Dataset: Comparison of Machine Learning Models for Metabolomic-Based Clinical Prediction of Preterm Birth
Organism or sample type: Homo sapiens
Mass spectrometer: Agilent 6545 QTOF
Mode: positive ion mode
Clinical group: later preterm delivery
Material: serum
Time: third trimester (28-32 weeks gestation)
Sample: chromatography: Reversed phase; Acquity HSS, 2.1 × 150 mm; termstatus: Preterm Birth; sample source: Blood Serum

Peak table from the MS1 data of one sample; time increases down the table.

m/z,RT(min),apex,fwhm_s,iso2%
70.991,10.94,2.0e3,113,-
369.127,10.94,1.3e3,3,-
644.492,10.94,1.0e3,9,-
524.363,10.95,2.8e3,13,-
515.346,10.95,9.7e2,11,-
409.197,10.96,1.8e3,6,-
57.069,10.96,9.8e2,5,-
523.861,10.97,5.7e3,13,-
205.085,10.97,1.2e3,5,-
411.092,10.97,8.9e2,5,-
324.216,10.97,3.1e3,6,-
393.223,10.99,1.4e3,4,-
201.975,11.00,9.9e2,89,-
621.399,11.01,4.6e3,13,-
618.921,11.01,3.3e3,13,-
315.228,11.01,1.9e3,9,-
498.326,11.02,9.4e2,14,-
621.900,11.03,2.9e3,13,-
499.978,11.03,1.0e3,15,-
796.545,11.03,8.8e2,11,-
379.186,11.04,5.8e3,5,-
485.303,11.04,1.0e3,14,-
353.207,11.05,1.9e3,4,-
622.401,11.05,1.1e3,14,-
499.370,11.05,8.7e2,12,-
504.827,11.05,3.7e3,13,-
409.265,11.05,3.0e3,12,-
795.542,11.05,2.4e3,11,-
547.377,11.05,1.3e3,4,-
349.176,11.07,6.3e3,4,-
409.767,11.07,1.4e3,10,-
504.326,11.07,7.0e3,12,-
501.848,11.07,4.8e3,12,-
503.353,11.07,2.0e3,4,-
498.398,11.08,1.1e3,4,-
327.228,11.08,1.1e3,4,-
493.334,11.08,9.6e2,13,-
713.981,11.08,8.9e2,13,-
505.329,11.09,1.1e3,13,-
716.459,11.09,9.8e2,13,-
319.223,11.10,1.4e3,9,-
459.327,11.10,3.4e3,4,-
605.421,11.11,1.4e3,9,-
597.409,11.11,2.3e3,12,-
393.223,11.11,1.3e3,5,-
415.302,11.12,4.8e3,4,-
599.887,11.12,2.9e3,13,-
596.908,11.13,3.4e3,13,-
166.070,11.13,9.8e2,3,-
371.276,11.13,6.4e3,4,-
599.386,11.13,4.6e3,13,-
186.583,11.14,1.9e3,4,-
694.947,11.15,1.0e3,15,-
465.244,11.16,2.2e3,4,-
694.446,11.19,1.3e3,14,-
751.515,11.20,2.3e3,10,-
482.313,11.20,5.8e3,12,-
691.967,11.20,1.1e3,16,-
479.835,11.21,3.9e3,11,-
297.239,11.21,1.5e3,10,-
577.373,11.22,4.6e3,13,-
482.814,11.22,2.8e3,12,-
361.176,11.22,1.5e3,6,-
581.364,11.23,4.7e3,7,7
578.375,11.23,1.1e3,14,-
574.895,11.24,3.4e3,13,-
672.433,11.26,1.8e3,14,-
349.176,11.28,9.2e2,5,-
669.955,11.29,1.7e3,13,-
753.438,11.31,2.0e3,3,-
479.260,11.32,7.0e3,6,6
439.188,11.32,1.2e3,3,42
375.249,11.34,1.5e3,5,-
509.307,11.34,4.2e3,7,-
321.239,11.34,1.3e3,7,-
457.821,11.35,2.6e3,11,-
331.223,11.35,1.4e3,5,-
460.299,11.36,3.6e3,11,-
552.882,11.36,3.3e3,13,-
409.255,11.36,1.6e3,7,-
361.175,11.36,1.3e3,8,-
555.360,11.37,4.4e3,12,-
458.323,11.37,1.2e3,11,-
650.420,11.38,2.0e3,14,-
647.942,11.38,1.7e3,12,-
524.369,11.38,1.2e3,6,-
649.448,11.42,1.4e3,6,-
644.492,11.42,9.1e2,6,-
707.489,11.42,1.2e3,9,-
313.212,11.45,3.1e3,4,-
502.335,11.46,1.7e3,5,-
605.422,11.46,1.6e3,6,-
327.228,11.46,9.8e2,4,-
600.466,11.47,1.2e3,6,-
474.304,11.47,1.2e3,5,-
182.961,11.47,1.0e3,102,-
723.427,11.48,3.9e3,4,9
718.471,11.48,9.4e2,3,-
556.440,11.49,1.6e3,6,-
561.396,11.50,1.8e3,6,-
626.430,11.50,1.2e3,14,-
534.349,11.50,8.9e2,12,-
530.869,11.51,2.5e3,13,-
353.172,11.52,9.6e2,4,-
628.407,11.52,2.2e3,13,-
625.929,11.52,1.7e3,13,-
767.453,11.52,1.2e3,5,-
743.395,11.52,1.0e3,3,-
438.788,11.52,9.0e2,12,-
435.270,11.52,9.0e2,5,-
517.369,11.53,1.8e3,6,-
533.346,11.53,3.3e3,14,-
512.414,11.53,1.3e3,6,-
435.808,11.54,1.1e3,12,-
595.380,11.54,9.1e2,4,-
639.406,11.54,1.2e3,3,-
233.189,11.55,1.7e3,3,-
628.908,11.55,1.3e3,14,-
407.239,11.56,1.1e3,7,-
438.286,11.57,1.9e3,12,-
473.343,11.57,1.9e3,6,-
105.954,11.57,1.8e3,112,-
512.502,11.58,3.6e3,6,-
429.317,11.58,1.5e3,6,-
223.988,11.58,1.3e3,97,-
385.290,11.60,1.0e3,6,-
103.955,11.61,4.2e3,116,-
606.393,11.61,2.2e3,12,-
423.269,11.61,9.9e2,3,-
341.265,11.61,9.7e2,7,-
508.855,11.63,2.3e3,13,-
511.333,11.64,3.1e3,11,-
603.916,11.64,1.8e3,14,-
511.835,11.66,1.7e3,13,-
604.417,11.67,1.2e3,14,-
416.273,11.67,9.2e2,11,-
228.232,11.68,2.4e3,4,-
311.218,11.69,1.2e3,4,-
549.338,11.71,2.7e3,3,-
433.291,11.71,9.5e2,4,-
516.352,11.73,1.6e3,3,-
488.322,11.73,1.1e3,4,-
581.902,11.76,1.7e3,13,-
429.317,11.76,9.6e2,3,-
679.440,11.76,9.4e2,11,-
315.228,11.76,1.9e3,4,-
584.380,11.76,1.8e3,13,-
385.291,11.76,1.1e3,4,-
297.239,11.78,3.0e3,4,-
341.265,11.78,1.8e3,4,-
676.962,11.78,8.7e2,14,-
199.169,11.79,2.7e3,4,-
111.116,11.79,1.8e3,4,-
481.348,11.79,8.7e2,4,-
489.320,11.79,2.0e3,13,-
582.404,11.80,1.0e3,15,-
332.278,11.81,1.1e3,5,-
486.842,11.81,1.5e3,11,-
781.469,11.83,3.5e3,4,11
465.354,11.84,1.6e3,4,-
313.233,11.84,1.6e3,4,-
425.361,11.84,1.1e3,4,-
562.367,11.89,1.7e3,12,-
466.533,11.90,2.5e3,7,-
146.980,11.91,6.6e3,114,-
781.469,11.91,3.3e3,3,-
449.228,11.91,1.0e3,3,-
609.395,11.92,2.1e3,3,-
507.363,11.92,1.2e3,6,-
335.150,11.92,4.6e3,4,32
279.231,11.92,1.2e3,4,-
559.890,11.93,1.3e3,13,-
709.411,11.94,2.7e3,3,10
473.286,11.95,1.2e3,4,-
464.829,11.97,9.1e2,10,-
467.308,11.98,9.5e2,9,-
663.463,11.98,1.0e3,7,-
540.533,11.99,4.6e3,5,-
421.255,11.99,3.1e3,4,-
355.280,11.99,1.8e3,9,-
467.371,11.99,1.6e3,6,-
444.330,11.99,1.1e3,3,-
311.255,12.00,2.8e3,8,-
540.354,12.01,1.0e3,14,-
614.482,12.02,1.2e3,7,-
619.436,12.02,1.1e3,7,-
609.395,12.02,1.1e3,3,-
509.380,12.03,3.5e3,3,-
751.458,12.03,2.8e3,3,10
511.335,12.03,2.4e3,3,-
533.380,12.04,2.7e3,5,-
257.174,12.04,1.5e3,3,-
497.282,12.04,1.0e3,4,-
432.331,12.05,6.7e3,3,-
460.362,12.05,6.5e3,4,5
415.304,12.05,4.5e3,3,-
475.301,12.05,3.7e3,4,-
527.254,12.05,2.6e3,3,-
491.368,12.05,2.2e3,4,-
531.365,12.05,2.0e3,3,-
